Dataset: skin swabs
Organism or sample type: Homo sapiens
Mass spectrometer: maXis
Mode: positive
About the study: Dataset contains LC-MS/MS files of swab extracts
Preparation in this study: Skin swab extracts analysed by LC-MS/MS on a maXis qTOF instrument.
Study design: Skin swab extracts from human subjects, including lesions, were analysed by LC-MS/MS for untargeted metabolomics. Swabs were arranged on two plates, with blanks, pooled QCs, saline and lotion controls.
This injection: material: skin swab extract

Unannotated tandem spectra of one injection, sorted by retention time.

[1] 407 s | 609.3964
103.073 27
185.190 40
259.112 33
406.263 30
469.242 33
531.386 136
606.424 38
606.892 44
607.385 45
609.396 999

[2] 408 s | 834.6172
89.063 50
133.082 122
177.111 168
239.152 40
259.226 42
353.217 65
485.308 41
592.374 40
635.380 85
834.609 999

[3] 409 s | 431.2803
89.062 208
127.146 116
133.083 200
177.109 125
221.131 84
228.122 143
329.184 161
415.032 103
429.318 462
431.280 999

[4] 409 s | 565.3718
103.073 41
145.123 65
229.214 109
465.245 70
487.354 50
562.368 149
562.861 124
563.351 42
563.389 63
565.367 999

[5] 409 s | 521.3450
87.077 21
241.125 28
245.255 32
365.254 24
422.219 28
494.047 21
518.342 61
518.847 68
519.340 110
521.346 999

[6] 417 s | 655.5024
115.110 536
159.136 103
173.150 999
175.128 96
231.191 290
232.192 80
233.172 79
289.237 151
291.213 80
655.498 167

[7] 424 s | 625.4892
145.046 291
229.218 496
288.254 417
451.346 298
587.423 337
616.431 397
622.024 877
623.029 999
623.369 496
625.489 986

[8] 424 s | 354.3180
75.027 114
109.102 90
113.075 103
118.031 89
159.115 107
195.230 95
261.101 120
331.303 374
336.314 110
354.316 999

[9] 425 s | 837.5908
257.118 11
260.016 14
388.962 15
468.789 12
560.500 12
664.413 13
817.535 15
834.570 11
835.575 69
837.592 999

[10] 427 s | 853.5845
134.090 21
418.273 27
563.978 19
596.344 16
781.397 24
809.006 25
823.966 18
850.543 19
851.579 52
853.588 999

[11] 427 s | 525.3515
131.129 77
147.100 82
173.117 83
185.188 97
373.219 106
445.262 104
453.304 83
518.819 77
522.592 96
525.349 999

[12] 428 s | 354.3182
95.012 89
99.059 223
117.075 183
310.311 89
314.295 159
331.297 745
331.337 112
336.310 97
338.335 193
354.319 999

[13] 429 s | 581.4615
80.948 312
205.145 442
212.198 286
215.195 305
229.215 999
243.236 286
361.178 296
533.794 309
551.307 321
581.467 312

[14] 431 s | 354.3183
97.067 151
145.106 145
168.042 136
205.172 144
246.043 138
308.117 133
314.290 173
331.164 161
331.300 816
354.315 999

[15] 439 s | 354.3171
97.099 148
99.061 222
113.076 150
116.070 177
145.096 179
331.295 229
332.304 202
335.289 246
350.110 154
354.319 999

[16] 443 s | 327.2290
181.014 648
242.027 595
269.186 744
280.110 999
306.194 829
308.109 765
310.161 638
325.132 648
325.308 478

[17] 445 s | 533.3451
87.045 27
115.082 31
177.166 32
207.083 33
221.085 37
229.093 35
325.272 49
513.073 31
531.272 26
533.343 999

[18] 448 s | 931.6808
455.355 77
456.351 92
477.334 999
478.337 544
479.346 84
495.345 105
496.345 98
518.350 140
519.351 81
931.687 283

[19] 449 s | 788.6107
115.111 130
125.133 51
173.156 132
174.155 55
184.067 48
185.185 58
231.189 74
243.223 50
283.260 52
788.607 999

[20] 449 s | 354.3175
126.136 56
131.091 52
235.241 57
313.295 58
331.303 378
332.305 75
333.297 57
337.328 65
349.315 57
354.318 999

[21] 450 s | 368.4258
228.125 20
242.205 26
247.174 35
305.010 15
321.213 23
324.155 28
327.214 23
335.276 28
366.197 25
368.426 999

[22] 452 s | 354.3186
141.107 154
191.142 121
255.211 89
296.287 99
313.290 313
314.114 124
331.303 573
333.288 124
349.330 189
354.317 999

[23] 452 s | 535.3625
76.043 161
101.059 182
143.101 103
227.236 104
247.241 93
511.310 140
532.348 151
532.865 196
533.355 182
535.359 999

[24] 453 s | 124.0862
84.042 116
107.061 68
124.085 999

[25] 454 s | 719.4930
161.109 19
189.113 22
260.054 23
272.189 19
666.254 23
716.454 43
716.552 30
716.956 45
717.964 22
719.491 999

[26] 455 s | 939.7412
481.294 89
481.363 999
482.369 238
483.386 74
485.249 566
486.266 118
499.380 337
500.374 84
522.388 151
937.856 77

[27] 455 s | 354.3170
97.044 70
99.063 62
113.076 63
127.109 75
129.072 64
155.140 100
313.295 252
331.301 780
332.301 96
354.317 999

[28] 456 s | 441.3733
121.099 686
136.118 507
147.115 732
173.128 609
179.113 650
191.175 999
205.197 640
237.184 538
250.185 732
361.339 809

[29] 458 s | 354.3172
101.039 150
117.075 67
131.087 77
132.086 166
152.087 79
313.301 124
331.300 538
332.301 198
339.738 86
354.315 999

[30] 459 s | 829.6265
115.110 439
117.088 145
173.152 999
174.155 119
175.128 142
231.194 566
232.198 99
289.236 251
347.285 116
829.619 228

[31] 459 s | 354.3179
99.061 269
101.041 145
113.075 198
131.089 192
153.062 95
165.092 98
313.286 263
331.300 799
332.310 99
354.318 999

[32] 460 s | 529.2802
155.177 139
205.158 139
210.114 197
231.228 148
235.160 158
239.200 155
295.206 181
296.182 135
449.312 186
529.281 999

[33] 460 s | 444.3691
95.108 456
133.081 490
188.128 384
189.129 999
191.176 399
259.238 360
300.140 365
305.085 523
422.209 600
441.344 442

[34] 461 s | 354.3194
99.061 89
101.044 77
133.080 68
136.019 68
167.186 73
177.086 78
313.289 257
331.299 712
332.305 312
354.317 999

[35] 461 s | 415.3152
115.108 400
117.089 999
157.118 170
173.155 639
175.130 599
175.160 170
176.136 188
233.175 591
340.054 190
349.250 190

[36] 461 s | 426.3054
81.030 399
99.078 304
115.111 999
117.091 223
173.144 230
175.134 230
231.194 291
347.278 216
369.263 265
387.272 241

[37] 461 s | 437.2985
87.042 95
103.072 81
122.115 76
188.155 85
222.142 107
231.194 106
322.270 66
403.070 67
420.091 82
437.294 999

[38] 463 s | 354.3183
97.044 91
113.076 103
117.069 101
129.074 86
139.144 96
313.296 98
331.301 941
332.301 81
350.309 122
354.317 999

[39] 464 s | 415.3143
115.113 611
117.090 999
159.063 293
161.118 296
173.156 442
175.133 684
215.143 337
233.175 312
251.163 242
369.271 267

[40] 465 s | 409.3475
109.100 207
184.073 187
189.164 210
203.182 207
215.175 260
232.173 220
244.180 199
321.265 192
391.329 185
409.351 999

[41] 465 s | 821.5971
402.656 37
483.363 27
519.295 26
533.790 31
540.392 37
580.373 34
700.034 32
817.865 38
819.575 42
821.594 999

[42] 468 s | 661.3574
174.157 87
229.215 75
325.139 77
345.297 71
512.310 82
541.412 122
542.403 120
561.313 67
659.471 162
661.354 999

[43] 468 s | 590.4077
113.070 197
117.090 235
178.109 183
205.143 324
229.212 169
243.227 255
492.750 219
587.386 263
588.406 326
590.413 999

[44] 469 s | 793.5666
163.094 23
255.152 24
315.214 26
466.819 22
483.378 26
738.470 30
789.613 25
790.614 46
791.540 54
793.564 999

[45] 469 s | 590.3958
101.095 223
133.088 155
154.074 150
420.758 161
493.424 168
510.434 285
545.404 159
587.407 280
588.415 551
590.400 999

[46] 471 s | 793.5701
101.072 92
113.063 67
126.078 96
145.120 74
185.066 72
227.201 81
662.370 66
692.509 78
791.546 83
793.559 999

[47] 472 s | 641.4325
153.006 123
259.118 100
260.204 106
280.184 106
321.859 101
559.404 289
560.411 215
638.970 123
639.414 101
641.437 999

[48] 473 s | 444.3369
115.110 949
117.088 999
118.091 179
173.150 311
174.156 147
175.130 593
233.171 265
309.220 143
367.260 139
442.375 272

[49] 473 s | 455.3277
81.029 512
115.111 941
117.091 163
173.153 999
174.159 154
175.130 294
231.194 538
307.257 175
347.283 216
371.244 159

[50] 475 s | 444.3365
99.078 53
115.075 68
115.110 248
117.090 999
173.153 146
175.133 467
177.106 55
233.172 137
291.215 109
407.308 54

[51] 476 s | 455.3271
81.031 367
115.108 802
117.086 303
173.151 999
175.134 225
214.156 245
347.280 311
387.263 187
429.295 222
445.310 167

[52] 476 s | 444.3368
115.110 590
117.089 999
118.091 118
173.150 319
175.132 373
176.132 226
233.174 528
234.176 151
291.215 343
349.256 115

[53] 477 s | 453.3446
81.028 454
115.110 622
117.089 398
173.151 999
224.089 395
228.121 516
231.197 492
272.195 395
289.235 404
371.245 436

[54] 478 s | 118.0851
118.086 999
118.127 97
118.257 27

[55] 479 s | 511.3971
99.078 261
163.108 253
171.172 326
175.132 277
261.219 999
262.226 326
285.240 216
319.260 877
492.264 227
511.397 222

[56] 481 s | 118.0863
118.086 999
118.122 309

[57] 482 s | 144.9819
85.037 159
100.971 149
103.941 132
121.966 999
131.959 273
144.981 674

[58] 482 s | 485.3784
115.111 316
164.135 94
231.198 101
233.174 109
233.217 121
298.177 147
373.242 105
406.248 97
447.302 166
485.372 999

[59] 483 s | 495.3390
103.076 57
115.110 84
141.074 49
173.158 103
176.134 55
372.232 41
415.171 47
434.303 38
441.219 41
495.340 999

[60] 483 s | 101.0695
100.832 24
101.005 138
101.069 999

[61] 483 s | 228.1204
101.093 106
228.118 999

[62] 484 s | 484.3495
81.028 628
115.109 999
117.089 202
173.154 758
191.971 195
316.752 196
347.275 221
369.255 258
429.286 292
443.385 178

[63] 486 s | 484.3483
81.029 372
115.110 999
117.090 330
173.151 783
174.155 145
175.136 111
214.154 199
231.194 203
289.242 119
347.277 167

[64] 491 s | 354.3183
75.025 36
117.071 34
295.281 47
313.290 187
314.289 46
331.302 551
332.305 172
336.299 39
349.317 42
354.318 999

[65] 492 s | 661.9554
157.126 446
177.116 868
232.122 595
285.284 624
353.275 708
393.221 482
417.299 458
421.235 523
638.138 529
659.475 999

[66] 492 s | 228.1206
169.118 85
173.103 78
173.131 111
173.998 83
175.990 74
183.966 103
211.124 80
228.119 999

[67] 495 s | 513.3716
101.091 287
115.110 999
117.090 517
173.150 432
175.129 292
214.154 292
231.191 310
256.153 268
291.212 226
371.240 280

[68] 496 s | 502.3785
103.073 115
115.110 999
117.091 940
118.092 167
173.152 326
175.130 531
231.193 124
233.171 184
291.216 162
425.301 136

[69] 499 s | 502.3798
115.073 135
115.111 421
117.090 999
173.151 286
175.132 507
176.137 76
233.174 290
234.176 72
291.216 119
349.259 76

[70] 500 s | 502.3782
101.095 80
115.075 115
115.110 616
116.113 81
117.090 999
173.152 547
175.130 533
233.174 483
234.173 73
291.215 214

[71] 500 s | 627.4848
117.088 194
163.113 118
193.117 149
233.173 103
261.220 999
262.222 146
319.261 434
320.266 192
493.386 92
627.494 183

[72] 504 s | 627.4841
158.080 168
163.106 228
191.139 188
261.219 999
293.210 202
317.253 174
319.258 874
371.115 150
372.103 240
383.762 147

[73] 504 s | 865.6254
393.303 23
579.262 22
653.657 22
675.517 21
764.086 18
783.573 22
862.051 20
862.648 23
863.611 34
865.623 999

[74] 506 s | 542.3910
115.108 999
173.150 700
228.117 506
231.194 399
274.170 367
340.824 376
431.282 409
487.328 373
503.371 340
540.528 422

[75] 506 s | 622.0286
228.115 160
240.244 172
309.972 169
315.175 196
357.262 198
393.968 181
455.980 169
558.025 189
619.440 170
622.032 999

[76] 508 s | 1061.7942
115.110 213
173.152 999
175.131 102
231.194 517
232.193 83
289.233 226
347.276 282
349.260 83
405.323 122
1061.787 208

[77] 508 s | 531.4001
115.077 72
115.110 470
117.089 999
118.091 65
173.152 474
175.132 598
233.173 317
234.176 80
291.216 142
349.257 59

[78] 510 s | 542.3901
81.030 380
115.110 771
117.089 374
173.152 999
175.131 205
185.131 264
214.154 507
231.194 380
243.173 227
347.276 195

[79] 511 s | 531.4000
101.094 66
115.075 129
115.110 683
117.090 999
173.153 498
175.131 588
176.136 79
233.174 450
291.213 143
349.258 127

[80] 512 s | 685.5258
117.089 111
127.144 79
193.122 168
235.170 84
261.220 999
262.223 202
319.260 554
320.263 77
377.303 116
683.540 425

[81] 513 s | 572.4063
97.097 500
101.127 528
103.072 505
173.154 833
214.151 500
233.167 609
430.186 609
521.369 500
542.911 683
569.870 999

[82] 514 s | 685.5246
117.094 96
135.085 104
163.105 93
251.163 85
261.221 999
262.226 96
301.250 86
319.266 251
683.544 204
685.525 149

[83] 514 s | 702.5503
176.141 188
177.124 404
205.196 200
229.142 194
261.218 999
262.273 241
291.219 200
662.003 212
699.993 251
702.546 940

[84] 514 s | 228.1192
111.116 99
137.961 117
167.087 84
175.142 79
192.146 68
200.097 118
200.970 93
212.136 80
228.117 999

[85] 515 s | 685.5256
163.109 492
175.130 323
177.129 414
261.221 999
262.228 414
309.231 283
319.263 827
371.105 260
683.544 692
685.520 562

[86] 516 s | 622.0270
157.122 227
175.135 122
229.919 85
235.162 125
293.211 96
351.959 87
539.997 93
544.040 90
618.464 81
622.031 999

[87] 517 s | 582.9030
81.030 40
115.113 36
117.091 41
214.157 40
271.261 31
273.174 39
579.657 70
580.415 40
581.386 39
582.902 999

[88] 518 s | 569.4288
115.110 745
117.089 374
173.153 999
175.132 193
214.154 336
231.197 577
233.172 320
243.175 180
347.282 178
429.279 167

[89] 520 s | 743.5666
115.073 122
117.092 247
177.126 120
193.119 210
261.219 999
319.263 630
435.345 109
582.393 96
582.898 111
743.566 204

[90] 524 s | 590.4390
115.106 577
173.153 630
175.134 725
191.123 369
234.178 323
307.256 316
465.347 494
587.384 484
587.551 409
588.551 999

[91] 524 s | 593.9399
115.114 259
117.093 243
173.150 999
205.139 257
228.114 259
380.980 248
448.291 270
551.203 227
591.388 254
592.386 221

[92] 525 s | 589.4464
99.089 152
173.155 337
175.129 426
195.150 147
233.182 176
271.280 155
420.762 155
587.543 358
587.574 315
589.445 999

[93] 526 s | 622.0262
228.201 80
255.231 102
269.931 104
282.241 79
332.940 112
419.954 81
540.000 91
562.125 111
620.440 81
622.033 999

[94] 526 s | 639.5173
101.092 62
105.068 61
117.089 114
157.123 99
175.130 51
177.150 51
283.262 71
359.118 71
441.289 52
639.510 999

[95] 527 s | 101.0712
100.109 104
101.069 999

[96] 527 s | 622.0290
85.102 126
188.905 137
203.132 112
228.125 112
308.718 126
311.088 115
455.987 129
540.004 133
619.517 174
622.031 999

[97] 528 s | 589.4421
100.081 124
101.095 192
115.111 323
117.090 999
173.153 880
175.134 514
231.199 230
233.171 325
465.348 142
587.546 262

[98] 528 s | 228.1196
90.972 84
98.105 130
146.955 71
186.975 78
200.969 98
228.120 999

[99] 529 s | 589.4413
115.075 147
115.111 999
117.090 976
173.152 753
174.157 150
175.132 678
231.193 181
233.174 573
234.176 140
349.260 145

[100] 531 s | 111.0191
110.070 999
110.451 44
111.093 283

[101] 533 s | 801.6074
127.148 100
175.132 91
193.119 116
233.161 86
261.219 999
319.265 535
320.269 105
377.303 121
493.394 122
611.924 87

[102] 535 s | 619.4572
115.111 999
116.114 209
117.091 281
173.153 802
175.131 664
176.135 372
233.176 270
291.214 394
407.305 218
617.390 220

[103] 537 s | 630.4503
81.029 299
115.111 999
173.152 475
228.122 273
231.193 262
272.703 277
290.248 288
491.355 299
543.393 288
627.548 262

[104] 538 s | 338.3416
81.067 676
98.095 580
109.096 980
113.093 562
129.040 714
142.105 676
162.884 552
237.217 714
309.900 638
322.027 999

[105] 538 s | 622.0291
117.091 298
173.152 352
175.131 420
228.121 130
231.208 157
233.177 270
291.221 199
540.002 171
618.951 163
622.029 999

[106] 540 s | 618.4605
101.093 142
115.076 266
115.110 692
117.088 981
157.120 203
173.154 999
175.133 613
233.174 374
291.213 503
349.256 160

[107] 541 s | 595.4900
101.068 63
173.155 94
228.116 61
312.313 74
479.429 94
521.438 63
592.401 63
592.673 80
593.677 93
595.484 999

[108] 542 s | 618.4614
115.076 147
115.110 743
117.089 999
173.152 694
175.132 744
231.194 143
233.172 395
234.179 115
291.217 210
349.258 128

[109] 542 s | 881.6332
117.095 18
175.130 15
445.281 17
619.414 20
640.453 38
640.967 30
766.185 18
795.503 21
879.614 30
881.629 999

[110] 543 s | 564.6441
190.898 96
197.075 105
282.278 497
310.309 496
311.309 130
372.791 96
425.278 99
452.917 121
562.614 109
564.641 999

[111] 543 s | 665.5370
155.000 36
186.122 42
223.123 39
304.199 41
333.201 33
360.036 38
458.698 34
621.711 32
640.441 88
665.531 999

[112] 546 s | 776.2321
266.998 269
281.050 288
299.058 431
355.070 915
356.072 317
371.098 999
372.102 284
445.118 396
447.117 227
776.229 194

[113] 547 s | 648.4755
115.075 151
115.110 525
117.090 550
173.151 999
191.128 161
233.172 490
291.221 294
401.057 151
482.207 168
645.498 149

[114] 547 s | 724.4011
193.134 67
302.716 48
384.145 50
640.448 999
640.943 423
641.448 162
641.958 156
663.791 42
721.491 56
721.600 103

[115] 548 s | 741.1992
221.086 148
239.092 181
281.054 277
299.061 999
300.062 204
360.032 160
417.025 157
429.089 307
430.097 153
503.104 175

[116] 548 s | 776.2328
223.063 518
267.001 395
299.056 474
355.070 796
356.074 369
359.026 407
371.100 999
372.106 398
429.086 383
445.112 408

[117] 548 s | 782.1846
228.116 261
266.205 270
287.006 240
373.101 202
639.440 291
640.447 565
640.965 268
695.988 206
779.615 270
782.187 999

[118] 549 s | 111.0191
110.068 999
111.019 351
111.051 229
111.067 207
111.086 56
111.105 232
